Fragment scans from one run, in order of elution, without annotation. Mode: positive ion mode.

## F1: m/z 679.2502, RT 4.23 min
Peak	Ion m/z	norm. int.
1	365.137	1000
2	337.105	809
3	366.141	249
4	677.445	126
5	363.116	90
6	363.217	68
7	364.219	65
8	338.107	54
9	677.383	54
10	335.221	51

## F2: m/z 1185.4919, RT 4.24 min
Peak	Ion m/z	norm. int.
1	1185.492	1000
2	1125.480	80
3	1126.475	38
4	1065.465	29
5	945.408	22
6	1066.465	20
7	1005.433	17
8	1006.427	16
9	885.388	14
10	946.406	14

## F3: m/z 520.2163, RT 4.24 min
Peak	Ion m/z	norm. int.
1	149.059	1000
2	193.082	595
3	184.072	526
4	517.384	433
5	337.127	426
6	517.317	408
7	517.349	336
8	518.385	235
9	518.313	218
10	150.061	214

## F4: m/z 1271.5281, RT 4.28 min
Peak	Ion m/z	norm. int.
1	1271.528	1000
2	1211.514	65
3	1151.481	43
4	1212.516	41
5	1092.477	22
6	1213.537	21
7	1152.469	20
8	1268.596	19
9	1091.468	18
10	971.435	18

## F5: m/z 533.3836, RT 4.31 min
Peak	Ion m/z	norm. int.
1	533.382	1000
2	531.364	405
3	530.353	70
4	251.128	40
5	497.355	34
6	337.100	33
7	415.284	30
8	383.221	24
9	295.103	23
10	305.229	21

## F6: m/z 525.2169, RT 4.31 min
Peak	Ion m/z	norm. int.
1	525.211	1000
2	409.125	80
3	305.098	74
4	489.358	52
5	523.163	50
6	523.312	47
7	125.092	45
8	469.345	36
9	523.201	36
10	522.291	32

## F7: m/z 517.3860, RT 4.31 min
Peak	Ion m/z	norm. int.
1	515.366	1000
2	515.297	351
3	149.060	263
4	163.077	194
5	184.066	184
6	359.222	146
7	514.354	139
8	291.198	114
9	351.179	101
10	371.230	101

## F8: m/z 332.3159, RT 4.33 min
Peak	Ion m/z	norm. int.
1	149.057	1000
2	332.316	467
3	314.304	198
4	255.233	109
5	275.199	109
6	315.138	105
7	313.265	102
8	105.029	96
9	319.398	96
10	145.062	93

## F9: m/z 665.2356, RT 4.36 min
Peak	Ion m/z	norm. int.
1	351.120	1000
2	337.104	712
3	352.126	182
4	338.111	156
5	663.442	46

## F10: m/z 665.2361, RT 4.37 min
Peak	Ion m/z	norm. int.
1	337.105	1000
2	351.121	982
3	352.123	355
4	338.104	191
5	663.435	131
6	497.201	72
7	351.216	69
8	663.344	59
9	327.156	55
10	335.131	50

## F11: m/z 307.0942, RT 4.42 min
Peak	Ion m/z	norm. int.
1	307.097	1000
2	305.164	260
3	305.307	260
4	163.074	196
5	305.213	173
6	164.079	84
7	292.227	78
8	270.805	60
9	123.038	58
10	304.674	56

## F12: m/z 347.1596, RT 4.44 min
Peak	Ion m/z	norm. int.
1	347.163	1000
2	291.100	280
3	317.165	103
4	235.041	95
5	292.103	75
6	330.187	63
7	89.057	61
8	267.138	60
9	149.130	54
10	289.183	54

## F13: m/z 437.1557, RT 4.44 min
Peak	Ion m/z	norm. int.
1	437.158	1000
2	435.283	227
3	359.231	110
4	421.301	90
5	98.060	85
6	89.054	81
7	412.243	81
8	405.146	78
9	127.087	73
10	184.079	71

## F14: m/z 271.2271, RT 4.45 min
Peak	Ion m/z	norm. int.
1	271.229	1000
2	217.197	220
3	111.111	141
4	85.064	130
5	81.069	118
6	253.217	115
7	265.165	104
8	235.199	101
9	83.082	96
10	208.207	87

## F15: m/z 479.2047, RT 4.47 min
Peak	Ion m/z	norm. int.
1	479.205	1000
2	477.274	46
3	477.325	28
4	207.094	23
5	275.201	21
6	291.199	20
7	461.326	20
8	297.166	19
9	460.384	19
10	109.099	17

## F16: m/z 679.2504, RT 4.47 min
Peak	Ion m/z	norm. int.
1	337.105	1000
2	365.138	534
3	338.109	247
4	366.140	105
5	339.114	35
6	676.409	34
7	676.901	33
8	677.404	33
9	337.199	26
10	335.220	21

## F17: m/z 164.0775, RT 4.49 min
Peak	Ion m/z	norm. int.
1	105.030	1000
2	164.078	305
3	106.032	74

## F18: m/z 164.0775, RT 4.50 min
Peak	Ion m/z	norm. int.
1	105.030	1000
2	164.076	361
3	106.032	82
4	106.016	34

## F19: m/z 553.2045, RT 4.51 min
Peak	Ion m/z	norm. int.
1	553.205	1000
2	149.058	202
3	551.322	78
4	333.098	68
5	193.085	56
6	551.572	51
7	133.084	37
8	166.088	29
9	550.311	27
10	551.381	22

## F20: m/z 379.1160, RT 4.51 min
Peak	Ion m/z	norm. int.
1	379.118	1000
2	163.073	909
3	297.242	627
4	298.250	188
5	377.259	139
6	348.164	87
7	105.032	84
8	164.075	84
9	377.180	84
10	323.033	77

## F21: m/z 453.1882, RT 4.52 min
Peak	Ion m/z	norm. int.
1	453.189	1000
2	393.177	29
3	317.197	24
4	217.105	18
5	332.156	17
6	145.123	16
7	451.177	16
8	218.111	16
9	451.276	13
10	263.123	12

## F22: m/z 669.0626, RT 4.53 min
Peak	Ion m/z	norm. int.
1	669.058	1000
2	667.403	169
3	133.084	115
4	667.064	109
5	399.175	102
6	188.101	96
7	177.112	77
8	317.209	74
9	144.077	56
10	254.144	55

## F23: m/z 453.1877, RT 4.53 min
Peak	Ion m/z	norm. int.
1	453.188	1000
2	331.153	71
3	347.186	51
4	305.694	42
5	293.210	41
6	451.317	40
7	304.187	38
8	411.161	37
9	451.212	35
10	299.247	33

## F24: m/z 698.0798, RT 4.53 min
Peak	Ion m/z	norm. int.
1	698.075	1000
2	399.178	555
3	696.428	288
4	89.054	93
5	400.183	92
6	177.113	82
7	155.104	72
8	690.744	68
9	144.075	67
10	291.229	67

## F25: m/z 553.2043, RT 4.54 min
Peak	Ion m/z	norm. int.
1	553.205	1000
2	551.320	115
3	551.655	76
4	388.309	70
5	431.169	51
6	333.093	42
7	255.230	30
8	106.046	19
9	89.054	18
10	389.309	17

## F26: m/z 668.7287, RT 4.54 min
Peak	Ion m/z	norm. int.
1	668.725	1000
2	667.062	198
3	133.083	131
4	177.112	115
5	89.055	101
6	365.136	81
7	166.089	61
8	144.077	60
9	666.721	57
10	661.733	53

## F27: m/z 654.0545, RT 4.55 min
Peak	Ion m/z	norm. int.
1	654.049	1000
2	652.390	186
3	177.111	112
4	133.084	110
5	166.089	80
6	652.041	74
7	365.132	72
8	311.200	56
9	188.099	44
10	89.057	42

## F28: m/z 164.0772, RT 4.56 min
Peak	Ion m/z	norm. int.
1	105.030	1000
2	164.077	314
3	106.034	95

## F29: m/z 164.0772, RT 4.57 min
Peak	Ion m/z	norm. int.
1	105.030	1000
2	164.077	350
3	106.033	136

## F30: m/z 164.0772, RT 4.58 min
Peak	Ion m/z	norm. int.
1	105.030	1000
2	164.077	341
3	106.033	114

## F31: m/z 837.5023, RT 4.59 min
Peak	Ion m/z	norm. int.
1	837.499	1000
2	835.021	171
3	835.519	158
4	133.084	58
5	177.110	40
6	221.138	38
7	89.054	34
8	834.482	23
9	247.209	22
10	804.503	22

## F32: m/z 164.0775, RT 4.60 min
Peak	Ion m/z	norm. int.
1	105.030	1000
2	164.077	323
3	106.033	156

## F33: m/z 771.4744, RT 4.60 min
Peak	Ion m/z	norm. int.
1	768.980	1000
2	769.480	819
3	133.083	507
4	177.111	431
5	89.056	309
6	768.452	269
7	291.233	258
8	221.139	256
9	265.166	171
10	199.125	136

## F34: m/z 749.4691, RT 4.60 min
Peak	Ion m/z	norm. int.
1	746.968	1000
2	747.471	764
3	133.083	731
4	177.112	466
5	89.055	331
6	221.139	283
7	746.441	271
8	291.232	269
9	247.205	208
10	243.150	169

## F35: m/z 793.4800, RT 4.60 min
Peak	Ion m/z	norm. int.
1	793.473	1000
2	791.494	157
3	790.988	156
4	177.112	76
5	133.083	70
6	790.460	57
7	89.055	47
8	221.140	39
9	291.233	38
10	247.205	29

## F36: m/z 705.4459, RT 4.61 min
Peak	Ion m/z	norm. int.
1	365.136	1000
2	366.140	181

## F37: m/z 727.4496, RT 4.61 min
Peak	Ion m/z	norm. int.
1	724.954	1000
2	725.455	689
3	133.083	626
4	177.111	480
5	291.232	379
6	89.056	329
7	221.138	313
8	724.424	256
9	199.125	223
10	155.099	148

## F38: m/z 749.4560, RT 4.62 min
Peak	Ion m/z	norm. int.
1	749.447	1000
2	746.967	144
3	747.471	115
4	133.083	75
5	177.111	70
6	746.439	43
7	89.055	31
8	291.229	27
9	247.208	26
10	221.135	23

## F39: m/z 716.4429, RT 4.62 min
Peak	Ion m/z	norm. int.
1	133.084	1000
2	89.056	637
3	177.112	511
4	291.231	393
5	166.091	385
6	716.448	380
7	232.130	355
8	713.407	328
9	210.115	295
10	221.137	294

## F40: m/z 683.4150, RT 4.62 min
Peak	Ion m/z	norm. int.
1	683.408	1000
2	680.930	172
3	681.430	137
4	133.083	86
5	177.111	84
6	221.138	60
7	89.056	42
8	199.125	32
9	291.233	30
10	680.398	25

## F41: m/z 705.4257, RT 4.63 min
Peak	Ion m/z	norm. int.
1	705.422	1000
2	365.137	399
3	702.942	147
4	703.444	102
5	366.140	80
6	133.083	68
7	177.110	45
8	291.232	39
9	89.055	37
10	702.414	26

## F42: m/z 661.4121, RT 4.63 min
Peak	Ion m/z	norm. int.
1	133.083	1000
2	658.917	926
3	659.420	755
4	177.112	580
5	291.233	430
6	221.138	390
7	89.055	389
8	658.387	328
9	199.124	289
10	243.151	230

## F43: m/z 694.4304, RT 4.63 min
Peak	Ion m/z	norm. int.
1	133.082	1000
2	177.111	835
3	691.397	599
4	291.232	538
5	89.055	530
6	691.899	525
7	692.405	426
8	188.102	388
9	166.088	363
10	247.206	289

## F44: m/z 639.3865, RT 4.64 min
Peak	Ion m/z	norm. int.
1	639.383	1000
2	636.901	94
3	637.402	74
4	133.084	59
5	177.111	52
6	89.055	37
7	636.374	29
8	221.139	29
9	628.390	26
10	291.232	25

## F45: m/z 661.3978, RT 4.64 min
Peak	Ion m/z	norm. int.
1	661.395	1000
2	658.916	98
3	659.415	68
4	133.083	67
5	89.056	41
6	177.112	39
7	658.388	29
8	221.139	25
9	291.231	24
10	247.206	19

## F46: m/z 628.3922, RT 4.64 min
Peak	Ion m/z	norm. int.
1	133.084	1000
2	89.055	757
3	625.353	668
4	625.863	516
5	291.233	501
6	177.110	488
7	628.393	395
8	210.119	380
9	166.089	376
10	247.204	373

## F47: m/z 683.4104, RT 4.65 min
Peak	Ion m/z	norm. int.
1	683.408	1000
2	680.929	112
3	681.431	91
4	133.083	57
5	177.110	55
6	291.228	32
7	89.056	32
8	221.137	28
9	672.418	23
10	365.133	22

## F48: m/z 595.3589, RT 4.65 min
Peak	Ion m/z	norm. int.
1	595.357	1000
2	593.379	62
3	592.877	62
4	133.083	54
5	177.111	52
6	592.348	28
7	221.139	25
8	291.234	23
9	89.056	22
10	247.206	20

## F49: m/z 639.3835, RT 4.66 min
Peak	Ion m/z	norm. int.
1	639.382	1000
2	636.903	74
3	637.404	54
4	133.084	44
5	89.055	30
6	177.111	29
7	291.232	25
8	636.372	25
9	221.138	24
10	199.124	20

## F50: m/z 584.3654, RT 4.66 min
Peak	Ion m/z	norm. int.
1	133.084	1000
2	89.055	954
3	177.111	845
4	188.103	476
5	247.207	476
6	291.233	474
7	85.097	458
8	221.139	454
9	210.117	401
10	144.075	397

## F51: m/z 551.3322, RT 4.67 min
Peak	Ion m/z	norm. int.
1	551.331	1000
2	133.083	76
3	89.056	73
4	177.110	55
5	199.127	36
6	548.321	36
7	548.851	33
8	548.829	28
9	165.088	28
10	549.359	28

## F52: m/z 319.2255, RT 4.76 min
Peak	Ion m/z	norm. int.
1	319.225	1000
2	151.093	193
3	85.097	66
4	89.057	52
5	133.085	40
6	99.113	30
7	291.692	25
8	317.215	21
9	301.231	19
10	121.065	18

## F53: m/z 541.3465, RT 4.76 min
Peak	Ion m/z	norm. int.
1	541.346	1000
2	133.085	119
3	89.055	76
4	177.110	59
5	539.415	41
6	85.097	39
7	539.367	38
8	538.868	34
9	371.228	32
10	221.136	19

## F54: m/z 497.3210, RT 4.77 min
Peak	Ion m/z	norm. int.
1	497.320	1000
2	133.084	88
3	89.055	71
4	177.110	59
5	495.320	31
6	494.310	28
7	85.097	26
8	495.393	25
9	494.813	24
10	221.137	21

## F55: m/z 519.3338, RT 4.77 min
Peak	Ion m/z	norm. int.
1	517.372	1000
2	519.333	487

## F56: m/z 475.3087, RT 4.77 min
Peak	Ion m/z	norm. int.
1	473.345	1000
2	475.307	416
3	133.084	28
4	177.112	24

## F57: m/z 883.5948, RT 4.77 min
Peak	Ion m/z	norm. int.
1	883.595	1000
2	879.643	21
3	880.645	9
4	133.084	8
5	881.647	7
6	881.591	7
7	862.606	6

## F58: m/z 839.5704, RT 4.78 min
Peak	Ion m/z	norm. int.
1	839.569	1000
2	835.620	22
3	836.616	10
4	837.547	5
5	837.620	5

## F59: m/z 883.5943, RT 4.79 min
Peak	Ion m/z	norm. int.
1	883.595	1000
2	879.644	16
3	880.637	14
4	133.083	7
5	881.587	6

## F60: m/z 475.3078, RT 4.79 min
Peak	Ion m/z	norm. int.
1	473.346	1000
2	475.307	917
3	133.084	55
4	89.055	46
5	177.110	40
6	472.297	25
7	472.798	20

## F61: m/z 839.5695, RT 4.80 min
Peak	Ion m/z	norm. int.
1	839.569	1000
2	835.620	16
3	836.615	13

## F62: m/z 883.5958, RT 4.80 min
Peak	Ion m/z	norm. int.
1	883.595	1000
2	879.646	22
3	880.644	15
4	133.084	6

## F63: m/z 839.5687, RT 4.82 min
Peak	Ion m/z	norm. int.
1	839.569	1000
2	835.616	17
3	836.618	9

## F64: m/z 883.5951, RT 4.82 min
Peak	Ion m/z	norm. int.
1	883.596	1000
2	879.642	31
3	880.644	15
4	133.085	6
5	881.645	5

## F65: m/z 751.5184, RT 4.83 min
Peak	Ion m/z	norm. int.
1	751.518	1000
2	747.568	5

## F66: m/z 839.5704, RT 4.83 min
Peak	Ion m/z	norm. int.
1	839.570	1000
2	835.618	13
3	836.619	12
4	837.544	8

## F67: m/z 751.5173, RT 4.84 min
Peak	Ion m/z	norm. int.
1	751.517	1000
2	747.566	5

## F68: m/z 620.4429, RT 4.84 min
Peak	Ion m/z	norm. int.
1	620.443	1000
2	540.006	36
3	477.989	16

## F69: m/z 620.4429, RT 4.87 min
Peak	Ion m/z	norm. int.
1	620.443	1000
2	540.006	28

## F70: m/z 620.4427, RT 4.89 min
Peak	Ion m/z	norm. int.
1	620.442	1000
2	540.006	25

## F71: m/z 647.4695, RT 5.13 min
Peak	Ion m/z	norm. int.
1	647.469	1000
2	337.107	178
3	645.417	70
4	645.452	60
5	644.431	21
6	338.108	20
7	153.127	19
8	645.012	18
9	256.097	17
10	277.214	17

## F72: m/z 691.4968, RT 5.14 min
Peak	Ion m/z	norm. int.
1	691.496	1000
2	688.460	33
3	689.442	32
4	337.101	31
5	284.331	29
6	366.138	21
7	451.276	16
8	281.249	13
9	582.827	13
10	169.144	12

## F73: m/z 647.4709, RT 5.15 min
Peak	Ion m/z	norm. int.
1	647.470	1000
2	337.105	114
3	645.445	26
4	645.494	26
5	627.429	14
6	644.465	13
7	644.423	13
8	89.048	12
9	644.382	12
10	149.119	11

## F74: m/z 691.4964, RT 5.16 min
Peak	Ion m/z	norm. int.
1	691.496	1000
2	365.142	39
3	689.476	33
4	688.468	30
5	337.101	27
6	325.282	18
7	366.141	17
8	365.262	15
9	85.097	15
10	154.086	14

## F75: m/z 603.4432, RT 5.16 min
Peak	Ion m/z	norm. int.
1	603.444	1000
2	601.428	45
3	600.412	41
4	601.387	28
5	365.135	22
6	299.247	11
7	523.349	11
8	223.139	10
9	601.282	10
10	233.073	10

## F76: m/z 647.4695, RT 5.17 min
Peak	Ion m/z	norm. int.
1	647.470	1000
2	337.107	94
3	645.421	41
4	645.456	38
5	644.435	34
6	177.111	25
7	338.113	23
8	347.252	15
9	645.547	12
10	259.093	12

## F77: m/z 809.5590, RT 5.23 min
Peak	Ion m/z	norm. int.
1	809.558	1000
2	805.608	33
3	807.537	31
4	449.310	30
5	495.249	28
6	184.070	23
7	337.102	22
8	483.350	21
9	284.332	20
10	807.493	20

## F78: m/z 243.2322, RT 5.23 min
Peak	Ion m/z	norm. int.
1	243.234	1000
2	103.071	145
3	95.082	112
4	85.095	79
5	207.995	79
6	93.067	69
7	205.184	56
8	217.139	56
9	135.113	53
10	153.127	53

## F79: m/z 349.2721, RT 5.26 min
Peak	Ion m/z	norm. int.
1	349.273	1000
2	347.272	27
3	121.099	25
4	347.311	23
5	83.079	20
6	347.221	20
7	175.098	19
8	201.011	17
9	207.214	17
10	311.192	17

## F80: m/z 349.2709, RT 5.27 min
Peak	Ion m/z	norm. int.
1	349.271	1000
2	333.281	100
3	151.096	96
4	347.259	76
5	135.112	40
6	347.219	38
7	83.083	34
8	347.182	26
9	101.058	24
10	347.307	22

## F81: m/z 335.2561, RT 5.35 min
Peak	Ion m/z	norm. int.
1	335.256	1000
2	149.024	101
3	333.210	93
4	149.060	89
5	261.130	66
6	119.084	62
7	237.182	60
8	251.202	54
9	291.185	54
10	183.032	50

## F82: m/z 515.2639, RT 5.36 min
Peak	Ion m/z	norm. int.
1	515.263	1000
2	513.358	166
3	513.320	109
4	512.336	46
5	511.836	28
6	395.314	24
7	429.306	24
8	455.315	23
9	512.845	23
10	512.413	18

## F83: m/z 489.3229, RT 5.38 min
Peak	Ion m/z	norm. int.
1	489.322	1000
2	413.325	821
3	487.309	691
4	487.350	374
5	468.400	104
6	486.332	95
7	486.376	70
8	391.347	63
9	253.160	58
10	301.270	58

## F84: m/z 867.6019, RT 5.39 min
Peak	Ion m/z	norm. int.
1	867.601	1000
2	551.319	44
3	863.649	33
4	864.647	25
5	863.590	25
6	552.314	22
7	133.086	19
8	865.571	19
9	863.515	18
10	559.298	17

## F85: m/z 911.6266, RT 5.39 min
Peak	Ion m/z	norm. int.
1	911.625	1000
2	907.630	99
3	909.643	60
4	908.654	49
5	908.540	39
6	907.555	37
7	585.452	30
8	891.658	27
9	631.417	25
10	889.247	24

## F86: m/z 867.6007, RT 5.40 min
Peak	Ion m/z	norm. int.
1	867.599	1000
2	551.318	139
3	552.326	75
4	864.594	54
5	863.611	53
6	865.553	41
7	559.286	27
8	528.761	22
9	864.004	22
10	863.553	20

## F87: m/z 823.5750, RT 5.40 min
Peak	Ion m/z	norm. int.
1	823.575	1000
2	820.562	19
3	820.619	17
4	177.110	14
5	819.621	14
6	821.529	11
7	347.256	10
8	803.600	9
9	819.562	8
10	175.134	7

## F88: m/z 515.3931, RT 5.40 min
Peak	Ion m/z	norm. int.
1	515.392	1000
2	513.351	232
3	435.374	52
4	455.312	39
5	387.251	38
6	371.258	24
7	239.151	24
8	513.260	21
9	184.131	21
10	125.093	19

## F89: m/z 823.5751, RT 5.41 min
Peak	Ion m/z	norm. int.
1	823.575	1000
2	819.620	28
3	820.628	26
4	820.585	24
5	821.589	23
6	819.583	22
7	497.369	22
8	819.921	14
9	89.055	14
10	366.134	13

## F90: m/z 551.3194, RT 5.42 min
Peak	Ion m/z	norm. int.
1	551.320	1000
2	549.375	205
3	549.297	173
4	147.110	48
5	495.263	43
6	285.012	42
7	247.247	41
8	151.118	39
9	477.245	38
10	333.170	37

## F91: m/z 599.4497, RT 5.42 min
Peak	Ion m/z	norm. int.
1	599.449	1000
2	157.107	65
3	596.425	58
4	117.090	43
5	313.199	42
6	186.123	39
7	597.413	36
8	447.291	35
9	389.250	34
10	175.131	34

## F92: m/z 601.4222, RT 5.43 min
Peak	Ion m/z	norm. int.
1	599.451	1000
2	186.122	227
3	117.089	226
4	215.144	169
5	175.133	167
6	598.409	158
7	598.902	127
8	563.378	124
9	389.240	120
10	235.158	108

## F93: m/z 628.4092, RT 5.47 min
Peak	Ion m/z	norm. int.
1	628.408	1000
2	133.083	106
3	625.490	81
4	89.056	75
5	545.410	53
6	625.938	49
7	177.109	47
8	626.841	44
9	626.336	32
10	255.274	31

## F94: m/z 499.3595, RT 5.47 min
Peak	Ion m/z	norm. int.
1	499.361	1000
2	497.361	249
3	313.274	43
4	465.361	22
5	496.403	22
6	496.346	17
7	222.183	16
8	381.279	14
9	382.281	12
10	439.341	12

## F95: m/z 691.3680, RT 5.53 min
Peak	Ion m/z	norm. int.
1	691.367	1000
2	689.485	74
3	571.417	55
4	365.135	37
5	688.504	35
6	687.505	25
7	688.480	23
8	349.271	19
9	572.425	15
10	337.098	15

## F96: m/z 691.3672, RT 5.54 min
Peak	Ion m/z	norm. int.
1	691.367	1000
2	689.487	49
3	571.416	28
4	688.495	27
5	687.504	25
6	365.137	21
7	611.472	16
8	366.147	9
9	577.295	7
10	231.154	7

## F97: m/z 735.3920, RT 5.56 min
Peak	Ion m/z	norm. int.
1	735.393	1000
2	731.523	39
3	365.142	34
4	732.525	27
5	733.511	23
6	615.443	22
7	337.113	20
8	634.451	18
9	339.295	14
10	393.293	14

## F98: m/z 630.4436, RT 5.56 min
Peak	Ion m/z	norm. int.
1	186.121	1000
2	447.294	795
3	175.131	678
4	117.087	674
5	215.144	589
6	389.250	472
7	505.327	449
8	233.175	407
9	99.074	401
10	273.190	368

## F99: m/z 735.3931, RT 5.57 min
Peak	Ion m/z	norm. int.
1	735.391	1000
2	733.503	38
3	731.531	35
4	365.133	25
5	732.510	18
6	634.438	16
7	615.446	16
8	337.107	14
9	616.454	12
10	655.493	10

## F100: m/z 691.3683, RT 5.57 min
Peak	Ion m/z	norm. int.
1	691.367	1000
2	689.468	40
3	571.419	33
4	688.489	30
5	689.530	21
6	612.483	19
7	611.473	16
8	365.137	12
9	489.302	12
10	687.504	12

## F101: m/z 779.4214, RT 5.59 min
Peak	Ion m/z	norm. int.
1	779.417	1000
2	775.548	105
3	337.107	77
4	777.579	75
5	659.476	71
6	776.542	60
7	678.482	46
8	777.459	35
9	467.319	24
10	775.474	22

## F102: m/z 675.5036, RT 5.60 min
Peak	Ion m/z	norm. int.
1	675.500	1000
2	365.135	106
3	337.109	30
4	673.369	30
5	338.118	24
6	673.485	23
7	672.411	21
8	672.462	19
9	233.076	19
10	673.326	19

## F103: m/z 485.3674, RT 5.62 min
Peak	Ion m/z	norm. int.
1	485.369	1000
2	482.371	44
3	483.382	43
4	304.216	16
5	85.099	16
6	167.103	16
7	133.098	15
8	184.130	15
9	330.203	14
10	442.388	14

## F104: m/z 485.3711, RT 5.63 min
Peak	Ion m/z	norm. int.
1	482.367	1000
2	483.377	565
3	483.427	441
4	483.268	318
5	184.866	253
6	131.085	229
7	253.130	194
8	203.060	188
9	191.018	177
10	365.131	177

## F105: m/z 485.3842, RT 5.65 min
Peak	Ion m/z	norm. int.
1	485.378	1000
2	483.349	208
3	482.361	132
4	441.087	63
5	199.133	56
6	154.096	54
7	348.192	54
8	163.114	51
9	445.366	49
10	125.098	46

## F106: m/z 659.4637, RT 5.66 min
Peak	Ion m/z	norm. int.
1	657.487	1000
2	186.123	814
3	656.424	530
4	117.088	505
5	244.167	450
6	175.131	418
7	233.173	364
8	215.144	345
9	331.210	303
10	389.250	297

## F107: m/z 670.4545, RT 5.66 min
Peak	Ion m/z	norm. int.
1	670.453	1000
2	667.478	138
3	668.131	68
4	668.465	64
5	668.800	43
6	215.141	39
7	339.226	28
8	563.376	28
9	233.176	27
10	284.261	27

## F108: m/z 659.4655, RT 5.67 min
Peak	Ion m/z	norm. int.
1	186.124	1000
2	215.142	885
3	157.100	643
4	244.165	607
5	657.488	607
6	175.130	539
7	117.088	447
8	273.184	384
9	81.026	306
10	389.254	306

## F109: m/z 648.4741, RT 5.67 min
Peak	Ion m/z	norm. int.
1	175.131	1000
2	337.105	966
3	233.173	661
4	108.083	571
5	137.104	550
6	204.153	530
7	117.088	528
8	166.127	453
9	115.070	278
10	645.452	271

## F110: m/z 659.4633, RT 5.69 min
Peak	Ion m/z	norm. int.
1	186.123	1000
2	657.494	681
3	175.131	586
4	215.144	499
5	81.026	495
6	244.167	469
7	389.253	429
8	505.336	410
9	117.088	399
10	273.186	391

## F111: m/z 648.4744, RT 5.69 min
Peak	Ion m/z	norm. int.
1	337.105	1000
2	108.082	493
3	117.089	441
4	175.132	336
5	137.104	311
6	233.177	288
7	115.073	239
8	166.127	200
9	87.039	191
10	204.154	156

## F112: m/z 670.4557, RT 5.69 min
Peak	Ion m/z	norm. int.
1	670.453	1000
2	667.469	69
3	667.435	53
4	668.467	51
5	668.123	22
6	117.089	21
7	331.224	19
8	667.825	19
9	507.416	19
10	389.259	18

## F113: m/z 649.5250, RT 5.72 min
Peak	Ion m/z	norm. int.
1	337.105	1000
2	145.119	387
3	175.133	229
4	338.108	156
5	137.103	155
6	117.089	127
7	647.474	119
8	99.077	118
9	291.219	111
10	233.180	109

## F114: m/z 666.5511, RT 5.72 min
Peak	Ion m/z	norm. int.
1	145.120	1000
2	663.469	611
3	325.199	300
4	664.475	239
5	664.426	198
6	146.134	160
7	99.077	153
8	217.178	150
9	185.113	140
10	663.949	135

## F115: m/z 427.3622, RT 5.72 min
Peak	Ion m/z	norm. int.
1	425.346	1000
2	95.082	339
3	407.359	243
4	135.113	226
5	425.254	222
6	109.098	205
7	133.099	197
8	229.195	197
9	191.099	192
10	425.214	180

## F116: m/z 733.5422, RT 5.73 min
Peak	Ion m/z	norm. int.
1	733.544	1000
2	731.513	56
3	337.105	48
4	730.507	46
5	153.002	26
6	125.094	26
7	295.153	26
8	719.763	26
9	232.001	24
10	708.512	24

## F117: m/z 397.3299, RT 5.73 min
Peak	Ion m/z	norm. int.
1	397.329	1000
2	395.356	375
3	395.295	208
4	201.158	106
5	145.097	86
6	161.124	79
7	337.116	77
8	379.362	74
9	199.146	70
10	159.113	68

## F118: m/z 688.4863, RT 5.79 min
Peak	Ion m/z	norm. int.
1	186.124	1000
2	215.147	973
3	685.486	873
4	117.089	765
5	175.133	724
6	447.295	523
7	389.260	421
8	686.452	406
9	115.074	394
10	273.188	386

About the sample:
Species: Homo sapiens
MS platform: maXis
Sample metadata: clinical group: healthy; material: skin
Dataset: DrugMetabolism
Tags: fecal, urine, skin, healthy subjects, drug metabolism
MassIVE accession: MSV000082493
